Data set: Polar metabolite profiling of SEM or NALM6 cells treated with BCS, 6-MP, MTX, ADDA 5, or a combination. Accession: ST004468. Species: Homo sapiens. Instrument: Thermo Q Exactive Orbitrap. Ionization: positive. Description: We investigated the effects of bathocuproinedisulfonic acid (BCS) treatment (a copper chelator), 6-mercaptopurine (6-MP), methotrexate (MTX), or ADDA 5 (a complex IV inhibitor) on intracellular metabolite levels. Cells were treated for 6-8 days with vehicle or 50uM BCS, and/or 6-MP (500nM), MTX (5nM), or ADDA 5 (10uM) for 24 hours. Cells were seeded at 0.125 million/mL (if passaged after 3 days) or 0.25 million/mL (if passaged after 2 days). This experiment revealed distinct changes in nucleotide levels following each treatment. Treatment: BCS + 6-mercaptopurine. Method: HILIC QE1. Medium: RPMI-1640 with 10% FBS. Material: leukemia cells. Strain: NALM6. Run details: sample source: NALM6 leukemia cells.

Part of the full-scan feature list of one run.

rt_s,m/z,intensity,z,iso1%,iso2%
938,113.034,3.7e4,-,-,-
938,167.034,3.7e4,-,-,-
938,174.997,3.5e4,-,-,-
938,220.925,3.0e4,-,-,-
938,219.982,2.9e4,-,-,-
938,273.253,2.9e4,-,-,-
940,315.174,4.1e4,-,-,-
940,419.113,3.8e4,-,-,-
940,182.009,3.7e4,-,-,-
940,193.122,3.5e4,-,-,-
940,273.032,2.9e4,-,-,-
940,300.216,2.8e4,-,-,-
941,189.087,8.3e4,-,-,-
941,259.088,5.2e4,-,-,-
941,158.986,4.6e4,-,-,-
941,152.082,4.3e4,-,-,-
941,292.982,3.8e4,-,-,-
941,270.242,3.6e4,-,-,-
941,244.088,3.1e4,-,-,-
941,176.994,2.9e4,-,-,-
943,101.067,9.5e4,-,-,-
943,507.260,3.8e4,-,-,-
943,175.180,3.3e4,-,-,-
945,804.955,3.3e4,-,-,-
950,798.998,3.5e5,1,32,23
950,803.953,7.5e4,-,-,-
951,216.195,3.9e4,-,-,-
951,254.175,2.7e4,-,-,-
953,185.184,4.3e4,-,-,-
953,273.032,3.5e4,-,-,-
953,348.065,3.4e4,-,-,-
954,99.055,2.9e4,-,-,-
958,172.108,3.9e4,-,-,-
958,148.079,3.1e4,-,-,-
958,211.078,3.1e4,-,-,-
958,154.097,3.1e4,-,-,-
958,151.021,3.0e4,-,-,-
959,206.113,6.8e4,-,-,-
959,178.061,4.1e4,-,-,-
959,335.944,3.6e4,-,-,-
959,322.031,3.5e4,-,-,-
959,213.123,3.5e4,-,-,-
959,245.194,3.2e4,-,-,-
959,208.045,2.8e4,-,-,-
961,237.169,4.4e4,-,-,-
961,170.045,4.0e4,-,-,-
961,205.060,3.8e4,-,-,-
961,180.109,3.7e4,-,-,-
961,137.034,2.7e4,-,-,-
963,236.123,1.0e5,-,-,-
963,118.090,4.3e4,-,-,-
963,448.232,3.9e4,-,-,-
963,419.113,3.9e4,-,-,-
963,113.034,3.5e4,-,-,-
963,446.980,2.9e4,-,-,-
963,417.982,2.7e4,-,-,-
964,302.247,4.4e4,-,-,-
964,201.123,3.5e4,-,-,-
964,100.039,3.4e4,-,-,-
964,174.001,3.2e4,-,-,-
964,168.138,3.0e4,-,-,-
966,102.013,3.4e4,-,-,-
968,238.180,3.0e4,-,-,-
969,436.222,3.6e4,-,-,-
971,180.102,3.6e4,-,-,-
973,136.075,4.2e4,-,-,-
973,226.159,3.7e4,-,-,-
973,215.139,3.1e4,-,-,-
973,250.177,3.1e4,-,-,-
973,354.151,3.1e4,-,-,-
974,219.097,3.8e4,-,-,-
974,293.988,3.2e4,-,-,-
976,237.108,6.5e4,-,-,-
976,186.039,2.7e4,-,-,-
977,363.010,3.6e4,-,-,-
977,238.167,3.5e4,-,-,-
977,114.066,3.2e4,-,-,-
979,167.034,3.4e4,-,-,-
979,186.112,2.9e4,-,-,-
979,120.089,2.6e4,-,-,-
981,135.055,4.2e4,-,-,-
981,117.138,3.7e4,-,-,-
981,157.028,3.3e4,-,-,-
981,338.341,3.2e4,-,-,-
981,377.984,3.2e4,-,-,-
982,709.934,7.5e4,-,-,-
982,233.967,4.2e4,-,-,-
982,118.081,4.2e4,-,-,-
982,174.087,3.9e4,-,-,-
982,157.170,3.0e4,-,-,-
984,118.090,4.8e4,-,-,-
984,196.133,3.7e4,-,-,-
984,244.088,3.5e4,-,-,-
987,162.087,1.1e5,-,-,-
987,202.921,3.5e4,-,-,-
989,167.106,3.7e4,-,-,-
989,84.081,3.0e4,-,-,-
991,425.955,8.4e4,-,-,-
991,709.792,5.1e4,-,-,-
991,136.075,3.8e4,-,-,-
991,158.986,3.1e4,-,-,-
992,119.081,2.9e5,-,-,-
992,128.107,4.2e4,-,-,-
992,621.317,4.0e4,-,-,-
992,447.937,3.8e4,-,-,-
992,243.206,3.0e4,-,-,-
992,400.885,3.0e4,-,-,-
996,421.000,2.0e5,-,-,-
996,335.944,4.2e4,-,-,-
997,621.569,4.7e4,-,-,-
997,130.097,3.6e4,-,-,-
999,176.103,2.8e5,-,-,-
999,81.045,4.3e4,-,-,-
999,115.086,3.4e4,-,-,-
999,155.118,3.4e4,-,-,-
999,168.029,3.0e4,-,-,-
999,172.169,2.9e4,-,-,-
1000,328.175,4.0e4,-,-,-
1000,168.138,3.8e4,-,-,-
1000,180.102,3.4e4,-,-,-
1000,331.002,3.1e4,-,-,-
1002,160.133,3.9e4,-,-,-
1002,132.065,3.8e4,-,-,-
1002,118.090,3.8e4,-,-,-
1002,338.341,3.2e4,-,-,-
1002,219.982,2.8e4,-,-,-
1004,338.034,3.7e4,-,-,-
1004,168.102,3.7e4,-,-,-
1004,301.089,3.2e4,-,-,-
1004,348.065,3.0e4,-,-,-
1005,117.138,3.6e4,-,-,-
1005,118.050,3.3e4,-,-,-
1007,140.045,3.1e4,-,-,-
1007,179.990,3.0e4,-,-,-
1010,427.166,3.6e4,-,-,-
1010,278.903,3.1e4,-,-,-
1012,118.090,4.0e4,-,-,-
1012,353.955,3.4e4,-,-,-
1012,252.144,3.4e4,-,-,-
1012,222.112,3.2e4,-,-,-
1012,262.143,2.7e4,-,-,-
1014,173.117,3.7e4,-,-,-
1015,167.034,3.6e4,-,-,-
1017,177.087,2.6e5,-,-,-
1017,300.216,3.9e4,-,-,-
1017,397.991,3.2e4,-,-,-
1017,123.091,2.9e4,-,-,-
1018,311.113,4.0e4,-,-,-
1018,299.073,3.8e4,-,-,-
1018,448.232,3.7e4,-,-,-
1018,164.082,3.4e4,-,-,-
1018,203.955,3.1e4,-,-,-
1020,201.123,3.5e4,-,-,-
1020,227.073,3.0e4,-,-,-
1022,709.934,8.6e4,-,-,-
1022,710.363,4.9e4,-,-,-
1022,169.086,4.2e4,-,-,-
1022,196.169,3.6e4,-,-,-
1022,218.948,3.2e4,-,-,-
1023,315.174,4.8e4,-,-,-
1023,143.081,4.5e4,-,-,-
1023,188.091,4.2e4,-,-,-
1023,219.982,4.2e4,-,-,-
1023,170.044,4.1e4,-,-,-
1023,196.133,3.7e4,-,-,-
1023,157.028,3.7e4,-,-,-
1023,196.017,3.5e4,-,-,-
1023,338.341,3.3e4,-,-,-
1023,363.010,3.1e4,-,-,-
1025,354.152,4.4e4,-,-,-
1025,192.076,4.0e4,-,-,-
1025,419.113,3.8e4,-,-,-
1025,185.026,3.8e4,-,-,-
1025,167.106,3.7e4,-,-,-
1025,293.988,3.0e4,-,-,-
1025,190.034,2.8e4,-,-,-
1027,138.066,4.0e4,-,-,-
1027,326.105,3.9e4,-,-,-
1027,199.169,3.8e4,-,-,-
1027,437.345,3.5e4,-,-,-
1028,227.211,3.1e4,-,-,-
1030,118.081,3.7e4,-,-,-
1032,209.153,3.5e4,-,-,-
1032,183.040,3.4e4,-,-,-
1037,135.055,3.7e4,-,-,-
1040,448.232,3.4e4,-,-,-
1043,220.133,3.4e4,-,-,-
